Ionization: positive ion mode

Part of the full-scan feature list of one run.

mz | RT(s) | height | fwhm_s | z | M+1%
290.138 | 422 | 5.2e3 | 3 | - | -
290.143 | 422 | 5.5e3 | 3 | - | -
515.344 | 422 | 5.0e3 | 2 | - | -
388.206 | 422 | 3.5e3 | 4 | - | -
514.333 | 422 | 1.0e4 | 3 | 2 | 69
632.329 | 422 | 5.9e3 | 4 | 1 | 23
531.308 | 422 | 5.8e3 | 3 | - | -
646.278 | 423 | 1.7e4 | 4 | 1 | 48
184.074 | 423 | 1.2e4 | 5 | - | -
274.171 | 423 | 4.1e3 | 3 | - | -
585.829 | 423 | 3.6e3 | 3 | - | -
546.894 | 423 | 3.4e3 | 2 | - | -
282.673 | 423 | 2.1e4 | 4 | 2 | 28
546.774 | 423 | 2.0e4 | 3 | - | -
323.638 | 423 | 1.6e4 | 4 | 2 | 30
468.440 | 423 | 1.4e4 | 3 | 1 | 32
530.379 | 423 | 1.1e4 | 3 | - | -
273.674 | 423 | 8.0e3 | 4 | - | -
526.173 | 423 | 7.0e3 | 2 | - | -
303.193 | 423 | 6.5e3 | 4 | 2 | 44
283.664 | 423 | 5.7e3 | 3 | - | -
291.646 | 423 | 5.6e3 | 4 | - | -
177.957 | 423 | 4.9e3 | 4 | - | -
762.587 | 423 | 3.8e3 | 7 | - | -
332.131 | 423 | 3.6e3 | 4 | - | -
528.918 | 423 | 3.5e3 | 2 | - | -
808.025 | 423 | 3.5e3 | 3 | - | -
375.214 | 423 | 3.4e3 | 3 | 3 | 73
331.625 | 423 | 3.3e3 | 3 | - | -
631.325 | 423 | 2.4e4 | 4 | - | -
625.311 | 423 | 1.4e4 | 4 | - | -
294.188 | 423 | 1.1e4 | 3 | 2 | 43
592.346 | 423 | 9.7e3 | 4 | 1 | 40
626.302 | 423 | 9.7e3 | 4 | - | -
552.329 | 423 | 9.4e3 | 3 | 2 | 45
535.361 | 423 | 8.5e3 | 3 | 2 | 95
614.336 | 423 | 8.0e3 | 4 | 1 | 31
535.853 | 423 | 7.7e3 | 3 | 2 | 40
805.542 | 423 | 7.5e3 | 4 | - | -
554.332 | 423 | 7.3e3 | 3 | 2 | 75
332.626 | 423 | 6.6e3 | 3 | - | -
805.029 | 423 | 5.5e3 | 3 | 1 | 52
312.160 | 423 | 3.9e3 | 5 | - | -
604.308 | 423 | 3.6e3 | 3 | - | -
396.385 | 424 | 1.1e4 | 3 | 1 | 27
311.165 | 424 | 6.9e3 | 3 | 2 | 40
315.649 | 424 | 6.3e3 | 4 | 2 | 40
630.302 | 424 | 4.5e3 | 4 | - | -
735.416 | 424 | 1.1e4 | 3 | 1 | 42
736.417 | 424 | 4.7e3 | 4 | 1 | 33
291.170 | 424 | 8.6e3 | 5 | - | -
726.556 | 424 | 6.2e3 | 5 | - | -
600.401 | 425 | 5.7e3 | 3 | 1 | 32
399.773 | 426 | 6.1e3 | 6 | - | -
429.325 | 426 | 3.6e3 | 6 | - | -
478.327 | 426 | 7.0e3 | 9 | 1 | 25
724.532 | 426 | 4.8e3 | 5 | - | -
151.035 | 427 | 3.3e3 | 10 | - | -
577.525 | 427 | 4.0e3 | 3 | - | -
297.238 | 427 | 4.9e3 | 4 | - | -
490.333 | 427 | 3.8e3 | 3 | - | -
530.321 | 428 | 9.1e3 | 3 | - | -
475.281 | 428 | 9.5e3 | 6 | 1 | 28
301.075 | 428 | 5.0e3 | 26 | 1 | 20
397.246 | 428 | 4.4e3 | 3 | 1 | 40
367.320 | 428 | 3.5e3 | 4 | - | -
237.222 | 428 | 2.4e4 | 4 | 1 | 17
221.120 | 428 | 1.7e4 | 3 | - | -
487.233 | 428 | 8.7e3 | 3 | - | -
441.239 | 428 | 6.3e3 | 3 | 1 | 28
367.203 | 428 | 5.3e3 | 3 | - | -
348.240 | 428 | 4.8e3 | 3 | - | -
385.270 | 428 | 4.4e3 | 2 | - | -
334.206 | 428 | 3.4e3 | 3 | - | -
359.240 | 428 | 3.4e3 | 7 | - | -
413.221 | 429 | 2.6e4 | 3 | 1 | 22
184.113 | 429 | 2.4e4 | 4 | 2 | 23
329.268 | 429 | 2.4e4 | 4 | 1 | 19
294.672 | 429 | 1.7e4 | 4 | 2 | 34
351.248 | 429 | 1.0e4 | 3 | - | -
219.210 | 429 | 1.0e4 | 3 | 1 | 17
471.254 | 429 | 5.4e3 | 2 | - | -
430.208 | 429 | 5.3e3 | 4 | - | -
193.118 | 429 | 3.8e3 | 5 | - | -
572.368 | 429 | 2.6e4 | 6 | 1 | 28
605.553 | 429 | 6.7e3 | 8 | - | -
185.115 | 429 | 6.6e3 | 30 | - | -
634.335 | 429 | 4.5e3 | 2 | 1 | 37
430.213 | 429 | 4.5e3 | 3 | - | -
706.522 | 430 | 4.8e3 | 4 | 1 | 46
629.544 | 430 | 3.4e3 | 10 | - | -
143.959 | 430 | 7.1e3 | 33 | - | -
428.334 | 430 | 4.8e3 | 24 | - | -
437.193 | 430 | 4.2e3 | 9 | - | -
100.510 | 430 | 4.1e3 | 64 | - | -
383.203 | 430 | 3.5e3 | 6 | - | -
217.104 | 430 | 6.5e3 | 42 | - | -
398.763 | 430 | 5.8e3 | 18 | - | -
472.363 | 430 | 4.1e3 | 8 | - | -
362.237 | 430 | 3.3e3 | 12 | - | -
530.345 | 431 | 1.7e4 | 3 | 1 | 31
399.768 | 431 | 7.4e3 | 34 | - | -
485.288 | 431 | 3.8e3 | 2 | - | -
427.304 | 431 | 4.8e3 | 11 | - | -
124.961 | 431 | 3.4e3 | 38 | - | -
409.165 | 432 | 3.8e3 | 3 | - | -
285.221 | 432 | 1.5e4 | 3 | 1 | 22
359.152 | 432 | 1.2e4 | 3 | 1 | 28
325.200 | 432 | 8.4e3 | 3 | 1 | 35
347.193 | 432 | 5.4e3 | 3 | - | -
267.210 | 432 | 5.2e3 | 3 | - | -
604.203 | 433 | 3.4e3 | 2 | - | -
422.727 | 433 | 3.3e3 | 3 | - | -
828.545 | 433 | 9.0e3 | 6 | 1 | 44
388.392 | 433 | 8.2e3 | 3 | 1 | 28
867.539 | 433 | 7.2e3 | 5 | 1 | 43
833.578 | 433 | 4.5e3 | 7 | - | -
589.250 | 433 | 3.5e3 | 5 | - | -
796.514 | 433 | 3.4e3 | 6 | - | -
766.570 | 433 | 3.3e3 | 3 | - | -
484.248 | 433 | 1.3e4 | 4 | - | -
486.302 | 433 | 8.6e3 | 3 | - | -
300.290 | 433 | 8.4e3 | 3 | 1 | 21
477.317 | 433 | 7.1e3 | 3 | 2 | 56
567.270 | 433 | 6.9e3 | 5 | - | -
282.143 | 433 | 5.8e3 | 3 | - | -
450.330 | 433 | 4.7e3 | 1 | - | -
889.520 | 433 | 4.6e3 | 5 | 1 | 41
506.293 | 433 | 4.3e3 | 3 | - | -
513.262 | 433 | 3.7e3 | 3 | 2 | 55
987.570 | 433 | 3.7e3 | 3 | 1 | 46
953.615 | 433 | 3.5e3 | 3 | 1 | 62
768.579 | 433 | 3.3e3 | 13 | - | -
479.241 | 433 | 3.3e3 | 4 | - | -
726.552 | 433 | 2.4e4 | 6 | 1 | 28
445.268 | 433 | 2.4e4 | 4 | 1 | 21
337.274 | 433 | 2.4e4 | 3 | 1 | 22
312.325 | 433 | 1.6e4 | 4 | 1 | 24
263.237 | 433 | 1.6e4 | 3 | - | -
448.316 | 433 | 1.5e4 | 3 | - | -
488.538 | 433 | 1.4e4 | 3 | - | -
467.938 | 433 | 1.2e4 | 3 | - | -
429.780 | 433 | 1.1e4 | 3 | 2 | 39
969.590 | 433 | 1.1e4 | 3 | 1 | 48
392.290 | 433 | 1.1e4 | 4 | - | -
778.533 | 433 | 1.0e4 | 6 | 1 | 41
261.646 | 433 | 7.4e3 | 4 | - | -
752.516 | 433 | 5.7e3 | 23 | - | -
865.523 | 433 | 4.8e3 | 4 | 1 | 63
423.284 | 433 | 4.5e3 | 3 | - | -
338.274 | 433 | 4.4e3 | 3 | - | -
768.568 | 433 | 3.2e3 | 9 | - | -
522.249 | 434 | 2.2e4 | 4 | 1 | 31
735.414 | 434 | 1.7e4 | 3 | 1 | 40
502.261 | 434 | 8.2e3 | 4 | - | -
261.643 | 434 | 7.3e3 | 5 | - | -
265.166 | 434 | 6.1e3 | 2 | 2 | 46
970.591 | 434 | 5.4e3 | 3 | 1 | 40
931.648 | 434 | 5.4e3 | 3 | 1 | 53
427.306 | 434 | 4.9e3 | 6 | - | -
798.534 | 434 | 3.8e3 | 6 | - | -
271.616 | 434 | 3.7e3 | 3 | - | -
604.194 | 434 | 3.5e3 | 3 | - | -
530.355 | 434 | 2.0e4 | 3 | 1 | 24
534.301 | 434 | 8.6e3 | 5 | 1 | 36
217.107 | 434 | 4.8e3 | 2 | - | -
287.236 | 434 | 3.4e3 | 4 | - | -
733.401 | 435 | 7.5e3 | 3 | 1 | 37
274.673 | 435 | 4.4e3 | 4 | 2 | 41
379.283 | 435 | 1.9e4 | 3 | 1 | 25
401.266 | 435 | 1.2e4 | 3 | 1 | 28
209.120 | 435 | 6.4e3 | 3 | 2 | 31
444.441 | 435 | 5.2e3 | 6 | 1 | 27
287.239 | 435 | 4.0e3 | 3 | - | -
273.663 | 435 | 4.0e3 | 3 | - | -
282.635 | 435 | 4.0e3 | 4 | - | -
526.312 | 435 | 2.3e4 | 11 | 1 | 25
485.112 | 436 | 2.1e4 | 3 | 1 | 36
341.304 | 436 | 6.6e3 | 13 | 1 | 27
445.117 | 436 | 6.4e3 | 3 | 1 | 39
299.257 | 436 | 3.4e3 | 4 | - | -
261.219 | 437 | 1.7e4 | 3 | 1 | 20
142.979 | 437 | 7.9e3 | 19 | - | -
548.294 | 437 | 6.5e3 | 12 | - | -
371.766 | 437 | 4.5e3 | 43 | - | -
323.192 | 437 | 3.7e3 | 5 | - | -
335.150 | 437 | 2.4e4 | 3 | 1 | 21
197.173 | 437 | 1.8e4 | 59 | - | -
301.201 | 437 | 1.1e4 | 3 | 1 | 31
243.210 | 437 | 6.7e3 | 4 | - | -
385.168 | 437 | 5.9e3 | 3 | - | -
333.152 | 437 | 5.3e3 | 4 | - | -
354.289 | 437 | 4.6e3 | 3 | - | -
383.278 | 437 | 3.9e3 | 8 | - | -
445.331 | 438 | 3.3e3 | 2 | - | -
751.407 | 438 | 1.2e4 | 3 | - | -
340.392 | 439 | 6.4e3 | 4 | - | -
515.342 | 439 | 3.6e3 | 2 | - | -
493.332 | 439 | 2.3e4 | 2 | - | -
514.325 | 439 | 1.1e4 | 4 | - | -
